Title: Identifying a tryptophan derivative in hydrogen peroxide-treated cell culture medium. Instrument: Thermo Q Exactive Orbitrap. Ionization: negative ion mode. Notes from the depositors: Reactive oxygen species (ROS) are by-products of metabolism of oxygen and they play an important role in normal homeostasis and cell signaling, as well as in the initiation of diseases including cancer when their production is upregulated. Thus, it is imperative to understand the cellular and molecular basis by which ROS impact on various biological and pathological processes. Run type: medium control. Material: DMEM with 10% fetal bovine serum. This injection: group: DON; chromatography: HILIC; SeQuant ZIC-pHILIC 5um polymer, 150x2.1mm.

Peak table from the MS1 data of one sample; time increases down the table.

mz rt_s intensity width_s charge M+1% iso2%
174.954 425 8.4e4 23 - - -
336.899 425 7.6e4 45 1 22 14
270.976 425 6.9e4 20 - - -
194.905 425 3.7e4 37 - - -
233.924 425 2.9e4 20 - - -
162.022 425 2.9e4 23 - - -
228.932 425 2.6e4 15 - - -
232.924 426 2.1e5 18 - - -
187.041 426 1.9e5 21 1 8 -
194.939 426 1.2e5 23 - - -
134.972 426 8.4e4 27 - - -
170.996 426 6.2e4 99 - - -
188.939 426 5.7e4 17 - - -
310.902 426 5.6e4 18 - - -
93.018 426 5.2e4 12 - - -
166.956 426 4.5e4 33 - - -
156.942 426 3.4e4 19 - - -
287.990 426 3.0e4 20 - - -
358.881 426 2.7e4 20 - - -
298.914 428 2.9e4 23 - - -
162.959 429 5.8e4 19 - - -
234.932 429 3.3e4 15 - - -
156.954 429 3.3e4 17 - - -
91.039 430 1.5e5 16 - - -
116.927 430 3.4e4 45 - - -
184.967 432 3.2e4 30 - - -
157.076 432 3.0e4 18 - - -
155.946 432 2.6e4 27 - - -
94.996 433 7.9e4 23 - - -
201.113 433 6.6e4 25 - - -
268.946 433 6.4e4 19 - - -
175.073 433 6.2e4 20 - - -
311.070 433 4.1e4 13 - - -
206.046 433 3.9e4 27 - - -
286.912 433 2.7e4 23 - - -
304.053 434 1.8e5 15 - - -
186.113 434 1.1e5 15 1 11 -
166.061 434 8.3e4 23 - - -
210.931 436 4.0e4 27 - - -
137.082 436 3.0e4 16 - - -
290.181 436 2.5e4 12 - - -
214.069 436 2.4e4 16 - - -
122.071 437 1.3e5 20 - - -
208.934 437 8.9e4 25 - - -
170.079 437 6.7e4 15 - - -
125.898 437 6.1e4 59 - - -
132.867 437 6.0e4 51 - - -
283.164 437 5.0e4 12 - - -
116.034 437 3.5e4 54 - - -
248.057 437 3.0e4 12 - - -
226.075 437 2.5e4 15 - - -
134.865 437 2.4e4 42 - - -
207.077 438 1.3e5 16 1 14 -
129.057 438 6.2e4 4 - - -
122.035 440 1.7e5 6 1 8 -
157.051 440 1.5e5 12 1 9 -
147.067 440 1.2e5 12 - - -
175.062 440 1.0e5 12 - - -
94.963 440 7.7e4 37 - - -
160.062 440 4.1e4 12 - - -
184.062 440 4.0e4 13 - - -
164.082 440 4.0e4 27 - - -
154.061 440 3.9e4 29 - - -
185.083 440 3.4e4 15 - - -
173.046 440 2.7e4 32 - - -
164.057 440 2.7e4 29 - - -
190.050 441 8.9e4 16 - - -
282.109 441 5.9e4 9 - - -
380.975 441 5.3e4 9 - - -
102.055 441 3.4e4 392 - - -
152.001 441 3.0e4 16 - - -
204.055 441 3.0e4 13 - - -
129.004 442 2.3e5 10 1 9 -
136.100 442 2.0e5 16 - - -
302.001 442 7.2e4 9 - - -
303.997 442 5.2e4 9 1 27 -
140.071 442 4.2e4 21 - - -
188.077 442 4.0e4 17 - - -
134.864 442 3.7e4 28 - - -
161.044 442 3.5e4 24 - - -
304.091 442 2.7e4 8 - - -
147.029 442 2.7e4 21 - - -
259.072 444 6.7e4 9 - - -
93.018 444 4.6e4 16 - - -
340.120 444 4.1e4 11 - - -
130.113 445 2.2e5 16 1 6 -
281.054 445 2.1e5 10 1 12 -
150.016 445 6.1e4 16 - - -
280.057 445 5.7e4 9 - - -
137.132 445 5.5e4 14 - - -
213.014 445 4.8e4 10 - - -
191.006 446 7.8e4 13 - - -
303.036 446 3.7e4 9 - - -
316.110 447 2.1e5 23 - - -
129.005 447 2.0e5 14 - - -
310.097 447 1.6e5 23 1 12 -
121.028 447 7.3e4 59 - - -
94.997 447 6.8e4 13 - - -
184.989 447 3.0e4 17 - - -
128.009 447 2.5e4 6 - - -
94.963 449 6.1e4 8 - - -
103.014 449 4.3e4 14 - - -
106.021 449 3.4e4 8 - - -
235.072 450 7.8e4 19 1 14 -
196.061 450 5.5e4 22 - - -
235.992 450 4.3e4 9 - - -
149.046 451 5.4e4 5 - - -
298.988 451 3.9e4 9 - - -
129.004 453 1.6e5 10 - - -
192.027 453 1.2e5 15 - - -
157.051 453 9.6e4 20 - - -
119.034 453 5.9e4 22 - - -
135.030 454 9.0e4 17 - - -
159.067 454 7.1e4 12 - - -
383.966 454 2.9e4 8 - - -
292.971 454 2.7e4 9 - - -
330.069 455 7.0e4 18 - - -
373.093 455 5.4e4 22 - - -
276.993 455 3.4e4 13 - - -
146.932 457 4.3e4 14 - - -
150.920 459 8.6e4 16 - - -
251.890 459 5.7e4 15 1 17 -
379.106 460 7.2e4 22 - - -
162.939 460 5.8e4 16 - - -
147.962 460 2.7e4 22 - - -
339.927 461 1.1e5 22 1 18 -
124.983 461 9.8e4 15 - - -
106.020 461 4.5e4 11 - - -
93.018 461 4.5e4 22 - - -
106.060 461 3.6e4 22 - - -
231.943 463 2.4e5 18 - - -
273.076 463 1.2e5 20 1 9 -
130.060 463 1.1e5 14 - - -
316.921 463 1.0e5 18 - - -
249.893 463 9.9e4 15 - - -
123.988 463 9.4e4 19 - - -
159.067 463 6.7e4 6 - - -
401.899 463 5.5e4 15 - - -
417.905 463 5.3e4 19 1 25 14
222.063 463 3.6e4 18 - - -
253.889 463 3.5e4 15 - - -
152.918 463 3.4e4 16 - - -
130.167 463 3.2e4 8 - - -
91.039 464 6.6e4 6 - - -
296.074 464 6.4e4 17 - - -
148.969 464 5.1e4 22 - - -
136.106 464 3.6e4 15 - - -
188.069 464 3.4e4 22 - - -
358.054 464 2.9e4 22 - - -
338.931 464 2.8e4 20 - - -
357.938 464 2.7e4 19 - - -
136.100 465 1.4e5 17 - - -
130.058 465 9.0e4 15 1 12 -
146.997 465 4.4e4 24 - - -
207.025 465 2.4e4 12 - - -
130.113 466 1.9e5 15 1 6 -
130.059 466 1.8e5 18 1 6 -
157.051 466 9.5e4 5 - - -
146.933 466 4.0e4 18 - - -
101.980 468 6.6e4 27 - - -
132.090 468 6.2e4 15 - - -
203.067 468 5.0e4 25 - - -
137.074 469 4.2e4 13 - - -
347.134 470 5.1e4 15 - - -
184.062 470 3.4e4 13 - - -
365.136 470 2.6e4 24 - - -
229.008 470 2.6e4 17 - - -
157.051 472 9.5e4 13 - - -
284.138 472 9.4e4 24 - - -
159.067 472 8.4e4 9 - - -
236.953 472 7.3e4 44 1 23 -
279.128 473 6.2e4 22 - - -
237.950 473 5.1e4 42 - - -
259.130 473 4.2e4 28 - - -
391.909 473 2.6e4 18 - - -
94.963 474 7.3e4 46 - - -
239.035 474 6.5e4 9 - - -
233.021 474 4.9e4 9 - - -
93.018 476 4.1e4 8 - - -
91.039 478 6.5e4 6 - - -
148.075 478 2.8e4 13 - - -
299.079 479 9.2e4 25 1 14 -
194.049 479 7.6e4 17 - - -
147.042 479 7.5e4 18 - - -
158.081 479 5.5e4 24 - - -
325.091 479 5.5e4 13 - - -
337.045 479 5.2e4 25 - - -
331.105 479 3.9e4 13 - - -
238.040 479 3.0e4 16 - - -
217.108 479 2.7e4 17 - - -
156.052 481 1.6e5 16 - - -
239.059 481 7.8e4 21 - - -
153.060 481 5.5e4 14 - - -
139.006 481 5.4e4 14 - - -
116.034 481 5.4e4 24 - - -
188.036 481 5.4e4 16 1 23 -
149.040 481 4.1e4 16 - - -
322.009 482 2.4e5 11 - - -
153.053 482 1.6e5 14 - - -
317.996 482 8.0e4 12 - - -
176.002 482 8.0e4 17 - - -
121.028 482 7.6e4 48 - - -
93.045 482 6.3e4 19 - - -
132.867 482 6.0e4 14 - - -
107.933 482 4.8e4 211 - - -
182.056 482 3.9e4 19 - - -
155.056 482 2.9e4 16 - - -
134.864 482 2.8e4 16 - - -
159.077 482 2.5e4 14 - - -
225.064 484 2.1e5 21 1 13 -
102.019 484 1.5e5 23 - - -
377.048 484 5.8e4 11 - - -
320.011 484 5.6e4 11 - - -
116.050 484 4.4e4 16 - - -
265.057 484 4.2e4 22 - - -
380.130 484 3.3e4 11 - - -
406.001 484 2.8e4 13 - - -
429.155 484 2.7e4 11 - - -
414.171 484 2.6e4 10 - - -
324.006 484 2.4e4 11 - - -
91.039 485 5.8e4 21 - - -
157.051 490 2.3e5 12 1 7 -
130.040 490 2.3e5 6 - - -
159.067 490 2.2e5 13 1 6 -
105.045 490 2.0e5 15 - - -
118.040 490 1.9e5 15 - - -
134.035 490 1.7e5 15 - - -
147.067 490 1.7e5 15 1 8 -
90.009 490 1.5e5 9 - - -
175.062 490 1.5e5 15 - - -
108.019 490 1.4e5 13 - - -
162.066 490 1.3e5 13 - - -
177.077 490 1.1e5 15 - - -
198.078 490 1.0e5 15 - - -
172.062 490 9.6e4 15 - - -
202.073 490 8.8e4 15 - - -
116.024 490 7.8e4 12 - - -
173.083 490 7.8e4 15 - - -
106.060 490 7.7e4 12 - - -
187.062 490 7.2e4 6 - - -
134.071 490 6.8e4 16 - - -
161.046 490 6.4e4 6 - - -
96.056 490 6.2e4 15 - - -
216.089 490 6.1e4 15 - - -
158.046 490 5.9e4 15 - - -
162.078 490 5.9e4 15 - - -
106.020 490 5.8e4 17 - - -
161.082 490 5.8e4 16 - - -
160.051 490 5.8e4 15 - - -
200.094 490 5.5e4 15 - - -
117.020 490 5.4e4 13 - - -
135.067 490 5.4e4 15 - - -
184.062 490 5.4e4 6 - - -
210.078 490 5.3e4 13 - - -
108.056 490 5.0e4 17 - - -
174.078 490 5.0e4 13 - - -
201.078 490 5.0e4 5 - - -
214.073 490 4.8e4 15 - - -
183.067 490 4.6e4 12 - - -
228.089 490 4.5e4 13 - - -
119.060 490 4.5e4 15 - - -
160.062 490 4.4e4 15 - - -
166.061 490 4.3e4 15 - - -
188.057 490 4.2e4 17 - - -
93.008 490 4.1e4 13 - - -
185.082 490 4.0e4 16 - - -
146.035 490 3.8e4 16 - - -
173.046 490 3.7e4 17 - - -
212.094 490 3.7e4 15 - - -
119.024 490 3.6e4 12 - - -
152.046 490 3.5e4 16 - - -
174.066 490 3.5e4 16 - - -
156.056 490 3.4e4 15 - - -
151.062 490 3.3e4 17 - - -
137.046 490 3.3e4 15 - - -
147.030 490 3.2e4 9 - - -
237.089 490 3.0e4 15 - - -
193.072 490 3.0e4 16 - - -
89.013 490 3.0e4 13 - - -
155.035 490 2.9e4 12 - - -
107.055 490 2.9e4 13 - - -
187.073 490 2.9e4 15 - - -
142.040 490 2.8e4 13 - - -
200.057 490 2.8e4 15 - - -
164.046 490 2.7e4 16 - - -
230.104 490 2.6e4 16 - - -
169.051 490 2.6e4 13 - - -
127.075 491 8.6e4 27 - - -
199.037 491 5.1e4 27 - - -
84.019 491 5.0e4 17 - - -
124.990 491 4.4e4 20 - - -
140.046 491 3.1e4 17 - - -
283.078 493 8.4e4 19 - - -
215.023 493 6.0e4 21 - - -
94.996 495 7.8e4 33 - - -
187.062 495 3.9e4 8 - - -
201.077 495 3.4e4 7 - - -
215.837 497 1.4e5 16 - - -
161.046 497 5.6e4 8 - - -
184.062 497 4.2e4 10 - - -
188.905 497 4.0e4 14 - - -
316.739 498 3.9e4 14 - - -
103.014 499 9.8e4 21 - - -
300.870 499 5.0e4 15 - - -
116.927 499 4.9e4 36 - - -
93.018 499 4.2e4 25 - - -
172.915 499 2.7e4 11 - - -
122.966 501 6.9e4 62 - - -
242.078 501 3.3e4 14 - - -
217.835 502 6.3e4 16 - - -
172.069 502 3.5e4 25 - - -
224.803 502 3.2e4 23 - - -
170.056 504 1.2e5 15 - - -
151.025 504 9.7e4 16 - - -
156.954 504 4.5e4 55 - - -
344.023 504 4.1e4 14 - - -
184.967 504 3.3e4 24 - - -
171.040 504 3.0e4 25 - - -
250.037 504 2.5e4 71 - - -
194.939 505 1.6e5 61 - - -
234.932 505 3.7e4 42 - - -
114.937 505 2.6e4 48 - - -
172.998 505 2.5e4 19 - - -
204.913 505 2.5e4 57 - - -
310.902 506 8.8e4 31 - - -
162.959 506 8.5e4 57 - - -
91.039 506 6.0e4 14 - - -
96.984 506 5.1e4 227 - - -
155.946 506 4.3e4 35 - - -
235.072 506 3.0e4 30 - - -
222.915 506 2.8e4 34 - - -
180.957 506 2.6e4 33 - - -
134.972 508 1.1e5 62 - - -
94.996 509 7.2e4 12 - - -
292.892 509 4.5e4 33 - - -
116.958 509 4.1e4 379 - - -
243.062 509 4.0e4 15 - - -
116.034 510 4.3e4 30 - - -
157.051 512 2.2e5 10 - - -
149.046 512 1.4e5 8 - - -
161.046 512 7.9e4 10 - - -
156.942 512 6.5e4 35 - - -
106.020 512 6.4e4 12 - - -
201.077 512 5.1e4 7 - - -
166.957 512 5.1e4 66 - - -
180.033 512 3.6e4 21 - - -
196.062 512 3.2e4 10 - - -
176.057 512 3.2e4 35 - - -
123.030 512 2.4e4 7 - - -
188.939 513 7.6e4 57 - - -
187.097 516 1.5e5 12 1 10 -
94.963 516 7.7e4 35 - - -
228.932 516 3.9e4 37 - - -
140.965 516 3.7e4 33 - - -
152.995 516 3.4e4 26 - - -
144.974 517 1.0e5 404 - - -
172.916 517 2.8e4 24 - - -
157.051 520 2.4e5 8 - - -
90.009 520 1.5e5 30 - - -
107.024 520 1.1e5 41 - - -
106.020 520 8.1e4 16 - - -
125.035 520 7.1e4 30 - - -
84.019 520 5.7e4 39 - - -
104.024 520 3.9e4 34 - - -
179.034 523 1.8e5 26 - - -
173.083 523 9.9e4 35 - - -
184.062 523 7.2e4 8 - - -
93.018 523 4.1e4 22 - - -
158.071 523 4.1e4 35 - - -
156.056 523 3.6e4 31 - - -
237.089 523 3.4e4 37 - - -
120.019 523 3.4e4 35 - - -
255.060 523 3.2e4 18 - - -
123.067 523 2.6e4 41 - - -
130.040 524 2.4e5 34 - - -
147.067 524 2.2e5 37 - - -
175.062 524 1.9e5 37 1 9 -
149.046 524 1.6e5 29 - - -
108.039 524 1.0e5 35 - - -
216.089 524 9.9e4 27 - - -
213.089 524 9.6e4 37 - - -
116.024 524 8.8e4 21 - - -
187.062 524 8.5e4 21 - - -
106.059 524 8.0e4 27 1 14 -
158.046 524 7.2e4 31 - - -
191.093 524 6.4e4 30 - - -
188.057 524 6.4e4 30 - - -
185.083 524 5.2e4 18 - - -
243.100 524 4.9e4 34 - - -
203.093 524 4.9e4 34 - - -
119.024 524 4.5e4 35 - - -
239.105 524 3.8e4 26 - - -
107.055 524 3.2e4 34 - - -
241.084 524 3.1e4 21 - - -
217.084 524 3.0e4 18 - - -
170.046 524 3.0e4 12 - - -
146.046 524 2.8e4 20 - - -
89.013 524 2.7e4 30 - - -
205.073 524 2.7e4 27 - - -
134.059 524 2.6e4 24 - - -
